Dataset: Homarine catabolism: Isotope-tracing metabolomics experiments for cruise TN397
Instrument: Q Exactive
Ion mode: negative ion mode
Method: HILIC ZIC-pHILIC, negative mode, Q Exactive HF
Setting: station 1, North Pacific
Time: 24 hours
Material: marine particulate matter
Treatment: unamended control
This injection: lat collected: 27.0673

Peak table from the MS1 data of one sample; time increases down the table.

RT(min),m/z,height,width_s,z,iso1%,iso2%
18.92,121.0397,2.1e5,5,-,-,-
18.92,171.0669,1.9e5,4,-,-,-
18.92,157.0512,1.8e5,4,-,-,-
18.92,175.0618,1.7e5,5,-,-,-
18.92,84.0192,1.5e5,6,-,-,-
18.92,162.0666,1.4e5,4,-,-,-
18.92,186.0780,1.4e5,6,-,-,-
18.92,189.0778,1.3e5,5,-,-,-
18.92,187.0620,1.2e5,7,-,-,-
18.92,177.0776,9.8e4,23,-,-,-
18.92,172.0622,9.3e4,7,-,-,-
18.92,152.0458,9.2e4,3,-,-,-
18.92,108.0557,8.7e4,23,-,-,-
18.92,146.0352,8.6e4,21,-,-,-
18.92,191.0568,5.7e4,7,-,-,-
18.92,150.0300,5.5e4,14,-,-,-
18.92,112.0393,5.3e4,19,-,-,-
18.92,73.0157,4.8e4,30,-,-,-
18.92,165.0775,4.8e4,9,-,-,-
18.92,115.0027,4.2e4,7,-,-,-
18.94,76.9868,2.5e5,7,-,-,-
18.94,98.9548,1.1e5,7,-,-,-
18.94,134.8937,9.8e4,4,-,-,-
18.95,80.9157,2.0e5,5,-,-,-
18.95,78.9177,1.5e5,7,-,-,-
18.95,136.9391,1.3e5,6,-,-,-
18.98,61.0079,4.2e4,11,-,-,-
19.00,105.0447,3.0e5,13,-,-,-
19.00,107.0433,2.2e5,5,-,-,-
19.00,146.0715,9.6e4,16,-,-,-
19.00,198.0782,6.1e4,19,-,-,-
19.01,91.0210,4.0e5,38,-,-,-
19.01,214.0804,9.0e4,28,-,-,-
19.03,149.0461,1.1e5,21,-,-,-
19.03,135.0303,4.4e4,12,-,-,-
19.06,76.9868,1.1e5,15,-,-,-
19.12,61.0019,3.4e5,7,-,-,-
19.14,121.0509,2.7e5,5,-,-,-
19.14,78.9177,1.9e5,4,-,-,-
19.14,136.9392,1.8e5,4,-,-,-
19.14,150.0664,1.7e5,7,-,-,-
19.14,61.9982,7.5e4,6,-,-,-
19.14,61.0097,4.5e4,27,-,-,-
19.15,61.1152,2.1e5,8,-,-,-
19.15,61.0269,1.0e5,38,-,-,-
19.15,80.0106,4.8e4,9,-,-,-
19.17,263.9119,4.0e4,13,-,-,-
19.23,80.9157,2.6e5,7,-,-,-
19.23,136.9391,1.7e5,7,-,-,-
19.26,101.0233,1.7e5,125,-,-,-
19.26,161.0461,1.0e5,7,-,-,-
19.26,160.0621,6.3e4,26,-,-,-
19.28,122.0349,4.0e5,12,-,-,-
19.28,121.0509,4.0e5,7,-,-,-
19.28,118.0400,2.6e5,27,-,-,-
19.28,171.0669,2.2e5,25,-,-,-
19.28,147.0668,1.7e5,26,-,-,-
19.28,135.0668,8.6e4,14,-,-,-
19.28,115.0291,6.0e4,13,-,-,-
19.28,117.0448,4.3e4,6,-,-,-
19.29,61.1152,2.0e5,7,-,-,-
19.29,134.9809,1.4e5,216,-,-,-
19.31,61.0013,2.0e5,7,-,-,-
19.31,103.0390,4.8e4,29,-,-,-
19.31,159.0110,4.0e4,9,-,-,-
19.33,61.0272,7.9e4,9,-,-,-
19.33,113.0233,4.5e4,16,-,-,-
19.33,164.0823,4.2e4,28,-,-,-
19.34,115.0138,4.4e4,14,-,-,-
19.37,123.0190,8.8e4,14,-,-,-
19.39,211.9121,4.3e4,9,-,-,-
19.40,107.0433,2.7e5,26,-,-,-
19.40,150.0665,2.7e5,24,-,-,-
19.40,65.9974,2.6e5,10,-,-,-
19.40,125.0347,2.1e5,21,-,-,-
19.40,121.0397,1.9e5,16,-,-,-
19.40,138.0664,1.8e5,14,-,-,-
19.40,67.0289,1.5e5,15,-,-,-
19.40,189.0778,1.5e5,21,-,-,-
19.40,104.0243,1.2e5,7,-,-,-
19.40,187.0620,1.2e5,23,-,-,-
19.40,76.0028,1.0e5,19,-,-,-
19.40,98.0349,1.0e5,17,-,-,-
19.40,94.0036,9.7e4,17,-,-,-
19.40,140.0457,9.7e4,29,-,-,-
19.40,134.0714,8.4e4,39,-,-,-
19.40,108.0386,7.5e4,31,-,-,-
19.40,84.0273,7.2e4,27,-,-,-
19.40,185.0827,7.2e4,17,-,-,-
19.40,179.0569,7.2e4,29,-,-,-
19.40,126.0300,6.6e4,12,-,-,-
19.40,165.0775,6.4e4,25,-,-,-
19.40,174.0780,4.5e4,14,-,-,-
19.40,79.0290,4.5e4,29,-,-,-
19.42,113.0346,1.4e5,21,-,-,-
19.43,61.1153,2.1e5,7,-,-,-
19.43,89.0134,1.0e5,21,-,-,-
19.43,190.0730,7.4e4,15,-,-,-
19.45,130.0401,3.0e5,25,-,-,-
19.45,146.0352,1.2e5,24,-,-,-
19.45,173.0462,1.1e5,12,-,-,-
19.45,158.0464,8.0e4,17,-,-,-
19.45,184.0623,7.8e4,10,-,-,-
19.45,191.0570,7.5e4,17,-,-,-
19.45,201.0779,6.6e4,24,-,-,-
19.45,95.0604,6.0e4,15,-,-,-
19.45,151.0617,5.9e4,11,-,-,-
19.45,132.0194,5.5e4,17,-,-,-
19.45,158.0351,4.9e4,10,-,-,-
19.45,162.0778,4.8e4,16,-,-,-
19.50,89.0232,1.8e5,165,-,-,-
19.50,214.0810,9.8e4,12,-,-,-
19.50,128.0344,9.0e4,9,-,-,-
19.50,112.9846,4.5e4,23,-,-,-
19.50,194.9056,4.2e4,36,-,-,-
19.51,119.0605,7.4e4,30,-,-,-
19.51,150.9586,6.0e4,31,-,-,-
19.53,122.0349,3.7e5,6,-,-,-
19.53,107.0240,3.3e5,21,-,-,-
19.53,159.0669,2.3e5,24,-,-,-
19.53,157.0512,2.2e5,26,-,-,-
19.53,108.0192,2.1e5,7,-,-,-
19.53,76.9868,1.8e5,20,-,-,-
19.53,137.0460,6.1e4,29,-,-,-
19.53,97.0032,4.9e4,13,-,-,-
19.53,156.0559,4.5e4,24,-,-,-
19.54,134.0350,3.9e5,26,-,-,-
19.54,131.0354,3.7e5,17,-,-,-
19.54,163.0618,3.5e5,25,-,-,-
19.54,110.0349,3.4e5,26,-,-,-
19.54,133.0510,3.0e5,26,-,-,-
19.54,90.0086,2.8e5,20,-,-,-
19.54,93.0083,2.7e5,21,-,-,-
19.54,175.0619,2.0e5,27,-,-,-
19.54,149.0461,1.8e5,21,-,-,-
19.54,121.0397,1.6e5,11,-,-,-
19.54,119.0241,1.6e5,26,-,-,-
19.54,116.0244,1.5e5,8,-,-,-
19.54,186.0780,1.2e5,20,-,-,-
19.54,135.0554,1.1e5,20,-,-,-
19.54,144.0559,1.1e5,32,-,-,-
19.54,177.0776,1.1e5,8,-,-,-
19.54,146.0715,1.0e5,23,-,-,-
19.54,138.0300,8.1e4,9,-,-,-
19.54,150.0301,6.4e4,32,-,-,-
19.54,161.0826,6.1e4,12,-,-,-
19.54,228.0889,5.9e4,13,-,-,-
19.54,117.0199,5.5e4,5,-,-,-
19.54,178.0616,5.3e4,24,-,-,-
19.54,107.0372,5.1e4,17,-,-,-
19.54,203.0934,4.2e4,6,-,-,-
19.54,193.0728,4.0e4,16,-,-,-
19.56,61.1152,1.7e5,8,-,-,-
19.59,122.0349,2.9e5,5,-,-,-
19.60,61.0269,9.1e4,7,-,-,-
19.65,136.9392,8.5e4,5,-,-,-
19.65,102.9876,4.6e4,57,-,-,-
19.65,116.0343,4.1e4,21,-,-,-
19.67,172.9762,8.4e4,54,-,-,-
19.67,211.9122,5.8e4,8,-,-,-
19.67,207.9528,4.7e4,8,-,-,-
19.68,115.0138,4.7e4,4,-,-,-
19.70,122.0349,3.2e5,6,-,-,-
19.73,214.0804,1.0e5,18,-,-,-
19.73,188.9540,6.4e4,23,-,-,-
19.76,173.1038,4.9e4,17,-,-,-
19.78,109.9410,4.9e4,14,-,-,-
19.79,117.9277,4.6e4,7,-,-,-
19.84,133.9842,1.4e5,306,-,-,-
19.85,104.0243,4.7e4,11,-,-,-
19.87,122.0349,3.0e5,7,-,-,-
19.87,140.9647,1.1e5,54,-,-,-
19.88,80.9157,1.5e5,6,-,-,-
19.88,134.9810,1.4e5,35,-,-,-
19.88,78.9177,1.3e5,6,-,-,-
19.88,118.9411,4.2e4,10,-,-,-
19.90,61.0175,2.6e5,10,-,-,-
19.90,61.0271,8.5e4,20,-,-,-
19.95,122.0349,2.6e5,6,-,-,-
19.99,171.0669,2.7e5,30,-,-,-
19.99,133.0398,1.3e5,30,-,-,-
19.99,156.0559,5.4e4,13,-,-,-
20.01,122.0349,3.5e5,4,-,-,-
20.01,210.0592,1.7e5,24,-,-,-
20.01,96.0556,1.4e5,31,-,-,-
20.01,137.9397,1.4e5,46,-,-,-
20.01,135.0555,1.2e5,37,-,-,-
20.01,202.0731,1.0e5,16,-,-,-
20.01,173.0826,9.6e4,32,-,-,-
20.01,188.0573,8.9e4,29,-,-,-
20.01,142.0402,7.3e4,27,-,-,-
20.01,210.0784,6.0e4,29,-,-,-
20.02,101.0233,1.9e5,69,-,-,-
20.02,134.9809,1.4e5,68,-,-,-
20.02,157.0113,7.2e4,51,-,-,-
20.02,82.9598,6.7e4,30,-,-,-
20.02,226.8840,4.3e4,13,-,-,-
20.04,92.0494,1.7e5,40,-,-,-
20.04,214.0811,1.4e5,20,-,-,-
20.04,123.0190,9.9e4,33,-,-,-
20.04,61.0270,8.2e4,13,-,-,-
20.04,119.0605,6.5e4,18,-,-,-
20.04,180.0774,4.1e4,9,-,-,-
20.06,121.0509,3.4e5,30,-,-,-
20.06,89.0134,1.4e5,33,-,-,-
20.06,187.0620,1.3e5,32,-,-,-
20.06,191.0570,6.3e4,29,-,-,-
20.06,272.9244,4.2e4,24,-,-,-
20.07,124.0506,3.5e5,31,-,-,-
20.07,76.9868,3.5e5,4,-,-,-
20.07,133.0510,3.1e5,26,-,-,-
20.07,99.0189,2.8e5,24,-,-,-
20.07,157.0512,2.6e5,30,-,-,-
20.07,137.0347,1.9e5,23,-,-,-
20.07,111.0189,1.8e5,14,-,-,-
20.07,89.0232,1.6e5,39,-,-,-
20.07,172.0622,1.4e5,25,-,-,-
20.07,94.0036,1.3e5,12,-,-,-
20.07,139.0504,1.3e5,23,-,-,-
20.07,134.0714,1.2e5,24,-,-,-
20.07,173.0462,1.2e5,24,-,-,-
20.07,104.0243,1.0e5,6,-,-,-
20.07,184.0624,8.8e4,13,-,-,-
20.07,61.0041,8.0e4,18,-,-,-
20.07,193.0727,7.4e4,32,-,-,-
20.07,160.0621,7.4e4,31,-,-,-
20.07,178.0616,7.3e4,31,-,-,-
20.07,133.0591,7.3e4,31,-,-,-
20.07,179.0569,6.8e4,36,-,-,-
20.07,79.0290,6.7e4,21,-,-,-
20.07,94.0400,6.5e4,29,-,-,-
20.07,205.0727,6.3e4,19,-,-,-
20.07,151.0617,6.2e4,41,-,-,-
20.07,228.0889,6.1e4,35,-,-,-
20.07,96.0193,6.1e4,25,-,-,-
20.07,200.0575,5.7e4,25,-,-,-
20.07,162.0302,5.1e4,15,-,-,-
20.07,225.0892,4.9e4,12,-,-,-
20.07,172.0510,4.9e4,6,-,-,-
20.07,199.0735,4.2e4,6,-,-,-
20.09,98.0349,1.2e5,26,-,-,-
20.09,72.0080,1.1e5,38,-,-,-
20.09,112.0394,8.0e4,30,-,-,-
20.09,61.0085,7.3e4,48,-,-,-
20.09,85.0397,4.0e4,7,-,-,-
20.10,61.1153,2.5e5,21,-,-,-
20.10,215.0739,1.4e5,29,-,-,-
20.10,61.9982,9.3e4,11,-,-,-
20.10,174.0779,6.3e4,29,-,-,-
20.10,93.0276,4.7e4,13,-,-,-
20.12,61.0270,1.1e5,18,-,-,-
20.12,141.0007,9.9e4,40,-,-,-
20.12,141.0659,4.1e4,6,-,-,-
20.13,129.0911,1.7e5,117,-,-,-
20.13,117.0448,5.1e4,23,-,-,-
20.13,211.9122,4.4e4,7,-,-,-
20.13,212.0175,4.0e4,18,-,-,-
20.15,164.9387,5.3e4,20,-,-,-
20.15,151.0392,5.0e4,14,-,-,-
20.15,137.0541,4.8e4,8,-,-,-
20.16,190.0729,1.1e5,30,-,-,-
20.16,108.0386,9.2e4,24,-,-,-
20.16,164.0822,4.9e4,30,-,-,-
20.18,61.0359,1.3e5,44,-,-,-
20.19,135.9442,3.3e5,183,-,-,-
20.19,72.9919,7.5e4,39,-,-,-
20.21,146.0715,1.1e5,30,-,-,-
20.21,198.0782,9.5e4,32,-,-,-
20.21,150.0301,8.4e4,36,-,-,-
20.21,191.0933,5.4e4,31,-,-,-
20.21,93.0447,5.4e4,26,-,-,-
20.21,97.0033,5.0e4,23,-,-,-
20.23,86.0236,3.7e5,79,-,-,-
20.23,111.0553,3.1e5,27,-,-,-
20.23,84.0192,1.7e5,23,-,-,-
20.23,111.0189,1.6e5,7,-,-,-
20.23,76.0028,1.4e5,12,-,-,-
20.23,213.0738,1.2e5,6,-,-,-
20.23,96.0080,1.2e5,28,-,-,-
20.23,92.0324,7.1e4,49,-,-,-
20.23,115.0503,5.0e4,11,-,-,-
20.23,143.0705,4.1e4,21,-,-,-
20.24,129.0911,1.6e5,29,-,-,-
20.24,108.0557,1.1e5,34,-,-,-
20.24,137.0459,7.7e4,23,-,-,-
20.24,112.9846,5.3e4,23,-,-,-
20.26,107.0491,4.1e4,35,-,-,-
20.27,81.0447,4.1e5,36,-,-,-
20.27,69.0082,2.1e5,23,-,-,-
20.27,67.0289,1.8e5,22,-,-,-
20.27,127.0503,1.1e5,25,-,-,-
20.27,135.0667,6.9e4,29,-,-,-
20.27,123.0302,6.0e4,16,-,-,-
20.27,95.0603,5.2e4,33,-,-,-
20.29,110.0349,4.0e5,27,-,-,-
20.29,118.0400,3.7e5,30,-,-,-
20.29,107.0240,3.7e5,26,-,-,-
20.29,93.0083,3.7e5,30,-,-,-
20.29,130.0401,3.3e5,31,-,-,-
20.29,150.0664,2.9e5,26,-,-,-
20.29,65.9974,2.6e5,22,-,-,-
20.29,175.0619,2.5e5,30,-,-,-
20.29,149.0460,2.4e5,20,-,-,-
20.29,147.0667,2.1e5,22,-,-,-
20.29,138.0664,1.8e5,25,-,-,-
20.29,116.0244,1.8e5,30,-,-,-
20.29,144.0558,1.7e5,30,-,-,-
20.29,177.0776,1.6e5,27,-,-,-
20.29,94.0287,1.5e5,42,-,-,-
20.29,73.0157,1.2e5,22,-,-,-
20.29,140.0457,1.2e5,26,-,-,-
20.29,201.0778,1.1e5,29,-,-,-
20.29,138.0300,1.0e5,29,-,-,-
20.29,216.0889,9.2e4,11,-,-,-
20.29,126.0299,8.7e4,20,-,-,-
20.29,154.0613,7.4e4,24,-,-,-
20.29,159.0303,6.6e4,31,-,-,-
20.29,161.0826,6.3e4,35,-,-,-
20.29,205.1595,5.8e4,29,-,-,-
20.29,204.0886,5.3e4,6,-,-,-
20.29,176.0823,4.6e4,28,-,-,-
20.31,61.0025,1.6e5,6,-,-,-
20.32,85.0284,1.0e5,107,-,-,-
20.32,217.0728,4.7e4,7,-,-,-
20.34,90.0086,4.0e5,33,-,-,-
20.34,163.0618,3.9e5,30,1,12,-
20.34,108.0192,3.2e5,23,-,-,-
20.34,123.0554,2.9e5,32,-,-,-
20.34,121.0397,2.5e5,23,-,-,-
20.34,159.0668,2.4e5,32,-,-,-
20.34,125.0346,2.2e5,23,-,-,-
20.34,162.0666,1.8e5,30,-,-,-
20.34,119.0241,1.7e5,11,-,-,-
20.34,189.0777,1.7e5,30,-,-,-
20.34,186.0779,1.6e5,30,-,-,-
20.34,160.0509,1.5e5,33,-,-,-
20.34,164.0459,1.4e5,10,-,-,-
20.34,146.0352,1.3e5,32,-,-,-
20.34,161.0461,1.2e5,26,-,-,-
20.34,110.0430,1.0e5,26,-,-,-
20.34,120.0193,1.0e5,27,-,-,-
20.34,135.0303,1.0e5,21,-,-,-
20.34,100.0029,7.8e4,36,-,-,-
20.34,151.0505,7.5e4,35,-,-,-
20.34,158.0464,7.2e4,27,-,-,-
20.34,132.0194,6.6e4,35,-,-,-
20.34,147.0304,6.1e4,13,-,-,-
20.34,165.0406,5.7e4,37,-,-,-
20.34,88.0393,5.0e4,24,-,-,-
20.34,135.0191,4.8e4,29,-,-,-
20.34,256.9466,4.7e4,40,-,-,-
20.34,207.9530,4.4e4,25,-,-,-
20.35,97.0396,3.4e5,28,-,-,-
20.35,111.0189,1.8e5,9,-,-,-
20.35,152.0458,1.3e5,29,-,-,-
20.35,174.0666,9.2e4,30,-,-,-
20.35,83.9931,4.5e4,9,-,-,-
20.35,141.0297,4.4e4,14,-,-,-
20.35,152.0344,4.0e4,7,-,-,-
20.38,156.0559,5.6e4,13,-,-,-
20.38,143.0355,5.2e4,11,-,-,-
20.40,185.0827,6.3e4,29,-,-,-
20.40,158.0352,5.6e4,13,-,-,-
20.40,147.0555,5.5e4,14,-,-,-
20.40,211.9120,4.3e4,22,-,-,-
20.41,228.0697,5.8e4,89,-,-,-
20.43,115.0291,6.9e4,9,-,-,-
20.43,61.0431,4.8e4,12,-,-,-
20.43,149.0541,4.7e4,12,-,-,-
20.45,96.0444,4.1e4,15,-,-,-
20.46,61.1152,2.1e5,13,-,-,-
20.48,61.0175,2.9e5,18,-,-,-
20.48,137.9397,1.4e5,78,-,-,-
20.48,61.0088,8.0e4,22,-,-,-
20.48,127.0391,4.1e4,14,-,-,-
20.51,61.0041,7.5e4,25,-,-,-
20.52,88.0029,1.2e5,200,-,-,-
20.52,68.0243,6.2e4,23,-,-,-
20.54,122.0349,3.4e5,6,-,-,-
20.56,92.0494,1.4e5,13,-,-,-
20.59,61.0368,5.3e4,6,-,-,-
20.65,198.0782,1.1e5,11,-,-,-
20.65,179.0569,9.6e4,33,-,-,-
20.65,135.0667,7.5e4,10,-,-,-
20.65,161.0826,6.7e4,7,-,-,-
20.65,201.0779,6.4e4,14,-,-,-
20.65,203.0935,5.6e4,7,-,-,-
20.65,156.0558,5.2e4,8,-,-,-
20.65,210.0782,5.0e4,8,-,-,-
20.65,95.0603,5.0e4,16,-,-,-
20.65,185.0825,5.0e4,12,-,-,-
20.65,183.0671,4.9e4,10,-,-,-
20.65,159.0303,4.8e4,26,-,-,-
20.65,204.0887,4.5e4,6,-,-,-
20.65,117.0448,4.5e4,30,-,-,-
20.66,214.0811,7.2e4,8,-,-,-
20.70,191.0569,5.2e4,14,-,-,-
20.71,122.0349,4.1e5,8,-,-,-
20.71,134.0350,3.8e5,14,-,-,-
20.71,95.0240,3.5e5,32,-,-,-
